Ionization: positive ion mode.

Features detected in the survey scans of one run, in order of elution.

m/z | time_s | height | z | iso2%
310.848 | 1082 | 5.1e1 | - | -
127.455 | 1082 | 1.8e1 | - | -
139.963 | 1083 | 6.8e1 | - | -
303.881 | 1083 | 2.8e1 | - | -
235.948 | 1083 | 1.5e1 | - | -
294.855 | 1083 | 1.3e1 | - | -
307.852 | 1083 | 1.2e1 | - | -
414.745 | 1083 | 5.9e1 | - | -
335.869 | 1083 | 1.2e1 | - | -
125.468 | 1084 | 2.4e1 | - | -
576.658 | 1084 | 2.0e1 | - | -
136.461 | 1084 | 1.6e1 | - | -
166.449 | 1084 | 1.2e1 | - | -
410.766 | 1084 | 3.0e1 | - | -
141.001 | 1084 | 9.1e0 | - | -
164.445 | 1084 | 8.7e0 | - | -
408.780 | 1085 | 2.6e1 | - | -
498.690 | 1085 | 1.1e1 | - | -
340.836 | 1085 | 1.1e1 | - | -
363.785 | 1085 | 3.3e1 | - | -
276.897 | 1085 | 1.6e1 | - | -
126.969 | 1085 | 1.6e1 | - | -
439.777 | 1085 | 1.3e1 | - | -
129.950 | 1085 | 1.1e1 | - | -
334.871 | 1086 | 6.4e1 | - | -
210.922 | 1086 | 3.2e1 | - | -
415.740 | 1086 | 2.3e1 | - | -
174.448 | 1086 | 9.7e0 | - | -
115.967 | 1086 | 4.9e1 | - | -
134.479 | 1087 | 1.2e1 | - | -
144.934 | 1087 | 1.7e1 | - | -
117.935 | 1088 | 2.9e1 | - | -
531.741 | 1088 | 1.2e1 | - | -
385.820 | 1088 | 2.9e1 | - | -
291.853 | 1089 | 1.4e1 | - | -
413.777 | 1089 | 1.2e1 | - | -
338.836 | 1089 | 4.8e1 | - | -
135.945 | 1089 | 9.7e0 | - | -
184.980 | 1090 | 2.3e1 | - | -
235.869 | 1090 | 1.2e1 | - | -
195.909 | 1090 | 1.1e1 | - | -
287.887 | 1090 | 6.0e1 | - | -
293.842 | 1090 | 5.6e1 | - | -
145.931 | 1090 | 3.6e1 | - | -
223.913 | 1090 | 1.2e1 | - | -
154.985 | 1091 | 5.2e1 | - | -
276.889 | 1091 | 2.8e1 | - | -
247.864 | 1091 | 1.3e1 | - | -
165.944 | 1091 | 9.1e0 | - | -
127.459 | 1091 | 9.1e0 | - | -
338.843 | 1092 | 3.8e1 | - | -
129.958 | 1092 | 8.1e0 | - | -
256.889 | 1092 | 1.4e1 | - | -
131.970 | 1093 | 1.9e1 | - | -
260.875 | 1093 | 1.1e1 | - | -
140.993 | 1093 | 1.0e1 | - | -
263.862 | 1094 | 3.8e1 | - | -
108.961 | 1094 | 1.2e1 | - | -
139.963 | 1095 | 4.6e1 | - | -
117.933 | 1095 | 2.6e1 | - | -
455.765 | 1096 | 1.4e1 | - | -
334.860 | 1097 | 2.5e1 | - | -
490.726 | 1097 | 1.1e1 | - | -
112.015 | 1097 | 9.1e0 | - | -
193.921 | 1098 | 5.6e1 | - | -
338.840 | 1098 | 4.1e1 | - | -
414.743 | 1098 | 3.5e1 | 1 | -
151.951 | 1098 | 8.1e0 | - | -
137.961 | 1099 | 1.1e1 | - | -
105.958 | 1099 | 9.8e0 | - | -
143.959 | 1099 | 4.6e1 | - | -
165.443 | 1099 | 1.4e1 | - | -
153.938 | 1100 | 1.0e1 | - | -
241.879 | 1101 | 2.1e1 | - | -
262.857 | 1101 | 1.1e1 | - | -
217.859 | 1102 | 1.2e1 | - | -
125.960 | 1102 | 8.1e0 | - | -
135.947 | 1102 | 1.2e1 | - | -
139.958 | 1104 | 4.3e1 | - | -
145.925 | 1104 | 2.9e1 | - | -
193.916 | 1104 | 4.4e1 | - | -
114.964 | 1104 | 2.7e1 | - | -
135.942 | 1104 | 1.6e1 | - | -
259.889 | 1105 | 1.7e1 | - | -
304.885 | 1105 | 1.3e1 | - | -
111.966 | 1105 | 1.8e1 | - | -
338.841 | 1106 | 3.0e1 | - | -
154.967 | 1106 | 2.1e1 | - | -
111.024 | 1106 | 1.1e1 | - | -
258.882 | 1107 | 5.3e1 | - | -
195.915 | 1107 | 1.4e1 | - | -
334.869 | 1107 | 1.1e1 | - | -
131.931 | 1107 | 1.0e1 | - | -
107.955 | 1107 | 1.1e1 | - | -
259.883 | 1108 | 1.3e1 | - | -
117.936 | 1109 | 3.4e1 | - | -
145.932 | 1110 | 4.3e1 | - | -
139.961 | 1110 | 3.0e1 | - | -
100.505 | 1111 | 8.1e0 | - | -
193.920 | 1111 | 4.2e1 | - | -
163.948 | 1112 | 9.1e0 | - | -
142.960 | 1113 | 3.2e1 | - | -
115.973 | 1113 | 1.3e1 | - | -
144.938 | 1113 | 9.9e0 | - | -
149.946 | 1113 | 9.1e0 | - | -
140.952 | 1115 | 9.1e0 | - | -
107.950 | 1116 | 1.7e1 | - | -
112.960 | 1116 | 1.1e1 | - | -
275.877 | 1117 | 1.2e1 | - | -
263.863 | 1118 | 1.7e1 | - | -
143.961 | 1119 | 3.4e1 | - | -
195.922 | 1119 | 1.2e1 | - | -
135.945 | 1120 | 2.8e1 | - | -
163.939 | 1120 | 1.8e1 | - | -
154.986 | 1120 | 8.1e0 | - | -
107.953 | 1121 | 1.8e1 | - | -
258.885 | 1122 | 3.5e1 | - | -
139.962 | 1122 | 3.1e1 | - | -
118.942 | 1123 | 4.7e1 | - | -
310.845 | 1123 | 8.1e0 | - | -
142.962 | 1123 | 2.9e1 | - | -
143.956 | 1124 | 3.7e1 | - | -
128.948 | 1124 | 4.4e1 | - | -
114.966 | 1124 | 1.9e1 | - | -
100.929 | 1124 | 1.8e1 | - | -
117.934 | 1125 | 3.8e1 | - | -
163.943 | 1125 | 1.5e1 | - | -
338.842 | 1125 | 1.4e1 | - | -
135.945 | 1126 | 2.4e1 | - | -
100.934 | 1126 | 1.3e1 | - | -
186.953 | 1127 | 4.0e1 | - | -
111.972 | 1127 | 9.6e0 | - | -
159.968 | 1129 | 2.8e1 | - | -
159.966 | 1131 | 2.1e1 | - | -
193.921 | 1132 | 2.3e1 | - | -
258.881 | 1133 | 2.7e1 | - | -
145.929 | 1133 | 3.5e1 | - | -
163.941 | 1133 | 1.5e1 | - | -
142.957 | 1134 | 2.5e1 | - | -
186.956 | 1136 | 2.8e1 | - | -
182.971 | 1136 | 1.4e1 | - | -
128.949 | 1137 | 5.0e1 | - | -
118.941 | 1137 | 4.8e1 | - | -
135.945 | 1137 | 2.5e1 | - | -
146.934 | 1137 | 1.3e1 | - | -
408.779 | 1137 | 1.2e1 | - | -
139.017 | 1137 | 9.1e0 | - | -
291.867 | 1138 | 1.1e1 | - | -
143.959 | 1139 | 3.0e1 | - | -
100.930 | 1139 | 1.7e1 | - | -
107.952 | 1141 | 2.2e1 | - | -
414.746 | 1141 | 1.2e1 | - | -
186.953 | 1142 | 3.6e1 | - | -
112.950 | 1142 | 1.2e1 | - | -
142.958 | 1142 | 1.6e1 | - | -
139.966 | 1143 | 1.7e1 | - | -
263.863 | 1143 | 1.3e1 | - | -
146.933 | 1143 | 2.2e1 | - | -
414.733 | 1144 | 1.2e1 | - | -
142.963 | 1147 | 1.8e1 | - | -
193.916 | 1147 | 1.3e1 | - | -
139.962 | 1147 | 1.2e1 | - | -
195.917 | 1147 | 8.1e0 | - | -
111.027 | 1147 | 8.1e0 | - | -
107.948 | 1149 | 2.0e1 | - | -
118.940 | 1150 | 3.5e1 | - | -
163.092 | 1151 | 9.1e0 | - | -
163.940 | 1151 | 1.6e1 | - | -
142.959 | 1152 | 1.7e1 | - | -
139.027 | 1152 | 8.1e0 | - | -
107.949 | 1153 | 2.2e1 | - | -
100.931 | 1155 | 1.8e1 | - | -
130.967 | 1155 | 3.7e1 | - | -
145.931 | 1159 | 4.8e1 | - | -
113.961 | 1160 | 5.4e1 | - | -
114.966 | 1162 | 1.4e1 | - | -
145.930 | 1165 | 4.8e1 | - | -
130.964 | 1165 | 3.2e1 | - | -
163.945 | 1166 | 1.0e1 | - | -
